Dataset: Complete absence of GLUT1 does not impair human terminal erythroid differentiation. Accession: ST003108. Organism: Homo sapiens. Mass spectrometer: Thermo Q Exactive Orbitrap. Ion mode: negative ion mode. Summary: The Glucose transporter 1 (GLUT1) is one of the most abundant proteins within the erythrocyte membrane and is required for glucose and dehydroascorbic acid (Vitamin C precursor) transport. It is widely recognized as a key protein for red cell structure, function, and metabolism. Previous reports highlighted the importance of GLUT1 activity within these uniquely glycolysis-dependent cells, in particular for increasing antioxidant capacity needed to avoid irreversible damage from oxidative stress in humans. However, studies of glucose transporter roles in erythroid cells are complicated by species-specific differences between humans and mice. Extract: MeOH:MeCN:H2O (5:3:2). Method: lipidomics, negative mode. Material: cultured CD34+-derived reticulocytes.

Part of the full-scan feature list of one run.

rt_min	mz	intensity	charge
3.51	465.4677	8.1e4	-
3.51	875.6129	6.9e4	-
3.51	925.6689	6.1e4	-
3.51	927.6374	5.0e4	-
3.51	243.1238	4.0e4	-
3.51	357.1923	3.6e4	-
3.52	624.5580	6.7e4	-
3.53	932.6750	9.7e4	1
3.53	792.5810	4.8e4	-
3.54	835.6176	1.3e5	1
3.54	924.6704	9.3e4	-
3.54	878.5017	9.0e4	-
3.54	650.5732	8.0e4	-
3.54	809.6029	5.4e4	-
3.54	964.6623	5.0e4	-
3.55	653.5486	9.0e4	-
3.55	865.5708	7.8e4	-
3.55	651.5207	7.3e4	-
3.55	955.5389	5.5e4	-
3.55	313.1657	3.1e4	-
3.55	212.1288	2.5e4	-
3.55	884.6247	1.4e5	-
3.55	858.6562	1.3e5	1
3.55	652.5462	6.9e4	-
3.55	822.6039	5.8e4	-
3.55	677.4507	2.6e4	-
3.56	857.6788	1.5e5	-
3.56	806.6097	8.7e4	1
3.56	846.6792	7.1e4	-
3.56	971.6540	6.8e4	-
3.56	929.6513	5.2e4	1
3.56	1338.3195	5.1e4	1
3.56	759.5675	3.6e4	-
3.56	688.5885	3.4e4	-
3.56	848.5864	3.4e4	-
3.56	143.9903	2.6e4	-
3.56	141.0659	2.5e4	-
3.57	642.5814	1.2e5	1
3.57	910.6452	5.9e4	-
3.57	956.6679	5.7e4	1
3.57	932.6252	4.9e4	-
3.57	181.0975	3.8e4	-
3.57	168.1022	2.9e4	-
3.57	153.0660	2.8e4	-
3.57	152.0706	2.7e4	-
3.57	417.3224	2.5e4	-
3.57	675.6666	1.1e5	-
3.57	937.6652	1.1e5	1
3.57	723.5946	6.6e4	1
3.57	885.6778	6.3e4	-
3.57	203.9995	2.8e4	-
3.57	127.0501	2.6e4	-
3.57	231.1349	2.5e4	-
3.57	155.0816	2.3e4	-
3.58	900.6813	1.3e5	1
3.58	493.4994	7.1e4	-
3.58	728.6204	7.1e4	-
3.58	845.6113	6.9e4	-
3.58	731.5972	5.0e4	-
3.59	423.4211	9.0e4	1
3.59	627.5212	3.9e4	-
3.59	871.6249	3.0e4	-
3.59	282.2521	2.6e4	-
3.60	783.6067	6.6e4	-
3.60	507.5149	4.9e4	-
3.60	805.6177	3.4e4	-
3.60	895.5079	3.3e4	-
3.60	833.5114	2.5e4	-
3.60	470.2616	2.3e4	-
3.60	678.6049	1.1e5	1
3.60	703.5537	5.9e4	-
3.60	654.5614	4.4e4	-
3.60	872.5881	2.9e4	-
3.60	960.7058	2.8e4	-
3.60	189.9790	2.3e4	-
3.61	911.6943	3.6e4	-
3.61	337.2367	2.5e4	-
3.62	747.7244	4.3e4	1
3.62	739.5863	3.0e4	-
3.62	228.1239	2.8e4	-
3.63	644.5985	1.4e5	1
3.63	864.5783	3.7e4	-
3.63	690.6058	3.1e4	-
3.63	238.9481	3.0e4	-
3.63	437.4368	2.9e4	-
3.63	730.6366	1.2e5	1
3.63	733.6113	1.0e5	-
3.63	939.6810	9.6e4	1
3.63	816.5336	6.7e4	-
3.63	913.6633	6.0e4	1
3.63	962.7217	2.6e4	-
3.63	674.1842	2.4e4	-
3.63	214.9034	2.2e4	-
3.63	131.0702	2.1e4	-
3.63	270.2522	2.1e4	-
3.63	240.9248	2.0e4	-
3.64	877.6742	6.3e4	-
3.64	878.6786	6.1e4	-
3.64	847.5810	4.7e4	-
3.64	847.6298	2.9e4	-
3.64	791.5401	2.2e4	-
3.65	717.7139	9.0e4	1
3.65	790.5655	2.5e4	-
3.65	299.0444	2.0e4	-
3.65	197.1178	2.0e4	-
3.65	655.5526	8.2e4	-
3.65	793.5323	4.8e4	-
3.65	195.1134	2.2e4	-
3.66	819.5516	1.5e5	1
3.66	709.6067	1.3e5	1
3.66	843.5512	1.1e5	1
3.66	845.5656	7.3e4	1
3.66	682.5928	7.2e4	-
3.66	817.5366	4.2e4	1
3.66	875.1477	1.8e4	-
3.66	223.1337	1.7e4	-
3.66	174.1128	1.7e4	-
3.67	451.4526	7.4e4	-
3.67	801.5048	3.4e4	-
3.67	653.4598	2.6e4	-
3.67	170.8867	2.5e4	-
3.67	145.0860	1.9e4	-
3.68	161.9127	8.6e4	-
3.68	792.5288	7.5e4	-
3.68	690.6415	5.7e4	-
3.68	535.5464	5.2e4	-
3.68	763.5137	2.5e4	-
3.68	244.8969	2.3e4	-
3.68	715.5134	2.1e4	-
3.69	680.4789	3.0e4	-
3.69	455.1660	1.8e4	-
3.69	549.5623	4.8e4	1
3.69	1176.7815	2.0e4	-
3.69	154.0500	1.9e4	-
3.69	197.1542	1.8e4	-
3.70	465.4679	3.0e4	-
3.70	782.5454	2.8e4	-
3.70	180.1023	2.2e4	-
3.70	257.1760	2.0e4	-
3.70	207.1135	1.9e4	-
3.71	759.7609	7.0e4	1
3.71	772.5296	2.9e4	-
3.71	674.1843	2.3e4	-
3.71	827.5231	2.1e4	-
3.71	397.3327	2.0e4	-
3.71	325.3115	2.0e4	-
3.71	156.9900	1.9e4	-
3.71	148.0758	1.9e4	-
3.71	683.5840	8.4e4	1
3.72	794.5468	1.4e5	1
3.72	783.5486	1.9e4	-
3.73	702.5441	2.7e4	-
3.73	231.9434	2.2e4	-
3.73	213.9056	2.1e4	-
3.74	577.5936	5.4e4	1
3.74	389.2754	2.8e4	-
3.74	200.8584	2.4e4	-
3.74	793.5848	2.4e4	-
3.74	643.5766	2.1e4	-
3.74	479.4839	4.4e4	-
3.74	197.0927	2.4e4	-
3.74	1158.1712	2.1e4	1
3.75	591.6093	5.2e4	-
3.75	242.1762	2.9e4	-
3.75	283.1666	2.6e4	-
3.75	152.0708	2.6e4	-
3.75	411.3485	2.1e4	-
3.75	353.3429	1.8e4	-
3.75	371.1719	1.7e4	-
3.76	297.2800	2.1e4	-
3.76	493.4999	2.1e4	-
3.76	851.5199	2.5e4	-
3.77	801.8079	5.2e4	1
3.77	397.3327	1.9e4	-
3.78	164.0821	2.2e4	-
3.78	183.1383	1.7e4	-
3.78	225.1858	1.7e4	-
3.79	288.1821	1.8e4	-
3.80	873.8657	2.6e4	-
3.80	507.5150	2.5e4	-
3.80	376.1852	2.2e4	-
3.80	620.6439	2.2e4	-
3.80	151.0503	2.1e4	-
3.80	706.5732	2.1e4	-
3.80	277.1447	1.9e4	-
3.80	231.1237	1.8e4	-
3.80	677.5507	1.4e5	-
3.80	641.5731	1.3e5	-
3.80	519.2970	4.0e4	-
3.80	680.5505	3.6e4	-
3.80	341.2334	1.7e4	-
3.81	704.5698	1.2e5	-
3.82	703.5986	1.1e5	1
3.82	619.6405	4.1e4	-
3.82	843.8551	4.0e4	1
3.82	848.6692	1.8e4	-
3.82	167.0705	1.6e4	-
3.83	679.5484	6.1e4	-
3.83	633.6565	3.9e4	1
3.83	762.5597	3.3e4	-
3.83	687.5792	2.2e4	-
3.83	371.2078	2.0e4	-
3.83	761.3912	1.8e4	-
3.83	423.3849	1.7e4	-
3.83	421.1873	2.2e4	-
3.84	168.0658	2.1e4	-
3.85	170.0815	2.3e4	-
3.85	761.5590	5.3e4	-
3.85	401.1824	1.7e4	-
3.85	139.0866	1.6e4	-
3.86	691.5660	2.7e4	-
3.86	403.0005	2.0e4	-
3.86	485.0038	1.6e4	-
3.87	304.0862	4.9e4	-
3.87	885.9022	2.9e4	-
3.87	254.0422	1.7e4	-
3.87	156.0658	1.6e4	-
3.88	362.0451	2.0e4	-
3.88	288.1821	1.8e4	-
3.88	231.9433	1.6e4	-
3.88	717.6148	4.2e4	-
3.88	675.7032	3.6e4	-
3.88	661.6879	3.3e4	-
3.90	785.6712	8.4e4	1
3.90	362.2866	1.9e4	-
3.90	285.1712	1.6e4	-
3.91	761.3917	2.0e4	-
3.91	761.5847	1.7e4	-
3.91	183.0769	1.5e4	-
3.92	716.6137	1.2e5	-
3.92	704.7383	2.0e4	-
3.92	411.3484	1.9e4	-
3.92	269.1398	1.7e4	-
3.92	225.1494	1.5e4	-
3.93	339.2002	9.3e4	-
3.93	309.1748	2.4e4	-
3.93	927.9490	2.2e4	-
3.93	403.0005	2.1e4	-
3.93	968.1960	1.9e4	-
3.93	213.9635	1.9e4	-
3.93	298.2471	1.8e4	-
3.93	429.1246	1.6e4	-
3.93	141.0911	1.6e4	-
3.94	277.0671	1.4e5	-
3.94	703.7347	3.4e4	-
3.94	240.0586	2.2e4	-
3.94	255.1603	1.8e4	-
3.94	195.1134	1.8e4	-
3.94	279.0642	5.3e4	-
3.94	128.0342	1.9e4	-
3.94	163.0868	1.8e4	-
3.94	225.1857	1.6e4	-
3.95	137.0266	4.4e4	-
3.95	209.0852	3.6e4	-
3.95	717.7502	2.7e4	1
3.95	212.1289	2.0e4	-
3.95	147.8598	1.5e4	-
3.96	183.0364	1.3e5	-
3.96	467.1238	2.4e4	-
3.96	534.3548	2.3e4	-
3.97	283.2287	2.0e4	-
3.97	594.1236	1.7e4	-
3.97	561.1532	1.6e4	-
3.97	139.0866	1.5e4	-
3.98	214.9034	2.0e4	-
3.98	969.9960	1.9e4	-
3.98	355.1772	1.6e4	-
3.98	277.1447	1.6e4	-
3.98	691.5203	1.5e4	-
3.98	311.1691	1.6e5	-
3.98	859.7081	2.9e4	-
3.99	371.0970	4.5e4	-
3.99	209.9449	2.5e4	-
3.99	745.7820	2.4e4	-
3.99	266.1517	2.0e4	-
3.99	231.1237	1.7e4	-
3.99	425.3644	1.5e4	-
4.00	773.6348	3.5e4	1
4.00	343.1917	2.7e4	-
4.00	417.3229	1.8e4	-
4.00	253.1448	1.6e4	-
4.00	398.1160	2.0e4	-
4.00	465.4319	1.7e4	-
4.00	203.9995	1.7e4	-
4.00	150.0551	1.6e4	-
4.00	385.1878	1.6e4	-
4.00	461.3494	1.6e4	-
4.01	326.1880	3.4e4	-
4.01	126.0549	2.0e4	-
4.01	299.1140	2.0e4	-
4.01	225.1494	2.0e4	-
4.01	325.3115	1.8e4	-
4.01	468.2898	1.6e4	-
4.01	401.1824	1.6e4	-
4.02	348.0720	2.1e4	-
4.03	259.0824	1.9e4	-
4.03	297.1347	1.6e4	-
4.03	169.0498	1.5e4	-
4.03	431.1936	1.5e4	-
4.04	373.0939	2.9e4	-
4.04	145.8646	2.8e4	-
4.04	254.0422	2.1e4	-
4.04	759.7968	1.9e4	-
4.05	227.1076	4.8e4	-
4.05	293.1800	4.1e4	-
4.05	176.9597	1.5e4	-
4.05	691.5660	1.6e4	-
4.06	403.1981	2.2e4	-
4.06	141.0911	1.8e4	-
4.06	375.1666	1.7e4	-
4.06	375.2017	1.4e4	-
4.07	787.8290	2.0e4	-
4.07	341.2701	1.8e4	-
4.07	375.2941	1.7e4	-
4.07	197.1290	1.5e4	-
4.07	271.1555	2.3e4	-
4.07	399.2030	1.9e4	-
4.07	475.3826	1.9e4	-
4.07	241.0564	1.7e4	-
4.07	366.1664	1.6e4	-
4.07	161.0994	1.6e4	-
4.07	270.2157	1.5e4	-
4.07	200.0924	1.4e4	-
4.08	198.1131	1.8e4	-
4.08	299.2233	1.6e4	-
4.08	355.2860	1.6e4	-
4.08	298.2471	1.6e4	-
4.08	431.1937	1.5e4	-
4.09	447.1347	4.3e4	-
4.09	209.9449	3.4e4	-
4.09	154.0500	2.2e4	-
4.09	221.0668	2.2e4	-
4.09	207.1135	1.9e4	-
4.09	425.3643	1.8e4	-
4.09	147.8598	1.8e4	-
4.09	163.0868	1.5e4	-
4.09	207.0698	1.5e4	-
4.09	205.0901	3.4e4	-
4.09	171.1131	1.9e4	-
4.09	308.0070	1.8e4	-
4.09	376.1853	1.8e4	-
4.09	288.1821	1.7e4	-
4.09	225.1858	1.6e4	-
4.09	139.0866	1.5e4	-
4.10	197.0927	1.9e4	-
4.10	594.1234	1.8e4	-
4.11	128.0341	1.8e4	-
4.12	227.0228	2.9e4	-
4.12	150.8886	2.6e4	-
4.12	195.1134	1.9e4	-
4.12	157.0610	1.9e4	-
4.12	148.0758	1.7e4	-
4.12	289.0324	1.6e4	-
4.12	467.2870	5.4e4	-
4.12	414.1587	3.9e4	-
4.12	317.0588	2.6e4	-
4.12	415.1981	2.4e4	-
4.12	164.0821	1.8e4	-
4.12	366.2684	1.7e4	-
4.12	198.0767	1.7e4	-
4.12	317.1972	1.6e4	-
4.13	465.1268	2.3e4	-
4.13	183.1384	1.9e4	-
4.13	650.1399	1.6e4	-
4.14	761.3916	2.2e4	-
4.14	214.9237	1.6e4	-
4.14	227.9896	1.6e4	-
4.14	165.0582	3.5e4	-
4.14	283.1555	2.2e4	-
4.14	310.0038	2.2e4	-
4.14	287.1867	1.5e4	-
4.15	155.8647	5.6e4	-
4.15	269.1034	1.3e4	-
4.16	362.2866	2.0e4	-
4.16	968.1965	1.9e4	-
4.16	138.0550	1.8e4	-
4.16	413.2185	1.7e4	-
4.17	567.2975	3.4e4	-
4.17	455.2030	3.0e4	-
4.17	536.4072	1.7e4	-
4.17	167.0706	1.5e4	-
4.17	197.1290	1.6e4	-
4.17	366.1657	1.6e4	-
4.18	167.8335	1.2e5	-
4.18	153.8676	8.1e4	-
4.18	145.8645	3.0e4	-
4.18	159.0766	2.1e4	-
4.18	156.0657	1.9e4	-
4.18	225.1493	1.7e4	-
4.19	330.2921	2.1e4	-
4.19	459.2242	1.9e4	-
4.19	375.2941	1.8e4	-
4.19	289.0317	1.7e4	-
4.19	495.2163	1.6e4	-
4.19	181.0533	4.3e4	-
4.19	176.9596	2.0e4	-
4.19	225.1858	1.6e4	-
4.19	202.1081	1.5e4	-
4.20	327.2545	2.4e4	-
4.20	299.2231	1.5e4	-
